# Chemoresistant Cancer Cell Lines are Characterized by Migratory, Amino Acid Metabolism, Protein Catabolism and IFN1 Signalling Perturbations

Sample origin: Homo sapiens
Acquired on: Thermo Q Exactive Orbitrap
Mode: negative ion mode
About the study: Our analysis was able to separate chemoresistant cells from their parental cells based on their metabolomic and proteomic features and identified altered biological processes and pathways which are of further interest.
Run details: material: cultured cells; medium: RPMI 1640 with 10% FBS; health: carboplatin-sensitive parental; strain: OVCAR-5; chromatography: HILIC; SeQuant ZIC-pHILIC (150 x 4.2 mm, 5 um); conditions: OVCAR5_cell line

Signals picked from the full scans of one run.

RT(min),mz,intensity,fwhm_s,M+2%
16.17,522.846,9.3e5,17,-
16.17,423.833,9.0e5,6,-
16.17,637.780,8.7e5,10,-
16.17,677.750,8.7e5,8,-
16.17,390.858,8.5e5,7,-
16.17,582.779,8.1e5,8,-
16.17,270.900,7.6e5,7,-
16.17,227.201,7.3e5,65,-
16.17,401.847,6.9e5,7,-
16.17,498.815,6.6e5,8,-
16.17,582.825,6.4e5,9,-
16.17,699.782,6.3e5,5,-
16.17,668.781,5.9e5,9,-
16.17,606.827,4.4e5,6,-
16.17,324.866,4.2e5,5,-
16.18,238.910,2.4e6,10,-
16.18,333.059,2.1e6,9,-
16.18,544.829,2.1e6,11,-
16.18,220.900,2.0e6,11,-
16.18,531.816,1.9e6,11,-
16.18,518.805,1.7e6,8,-
16.18,425.853,1.7e6,10,-
16.18,498.846,1.5e6,12,-
16.18,1024.623,1.3e6,13,-
16.18,683.765,1.3e6,20,-
16.18,372.856,1.2e6,11,-
16.18,509.835,1.2e6,9,-
16.18,562.817,1.1e6,9,-
16.18,595.790,1.0e6,9,-
16.18,650.791,9.2e5,21,-
16.18,743.736,7.7e5,14,-
16.18,602.787,6.9e5,5,-
16.18,671.758,6.8e5,13,-
16.18,551.827,6.7e5,13,-
16.18,306.877,6.4e5,7,-
16.18,100.973,4.2e5,11,-
16.18,226.931,4.0e5,5,-
16.18,571.834,3.5e5,8,-
16.20,556.802,2.0e6,11,-
16.20,343.877,1.9e6,14,-
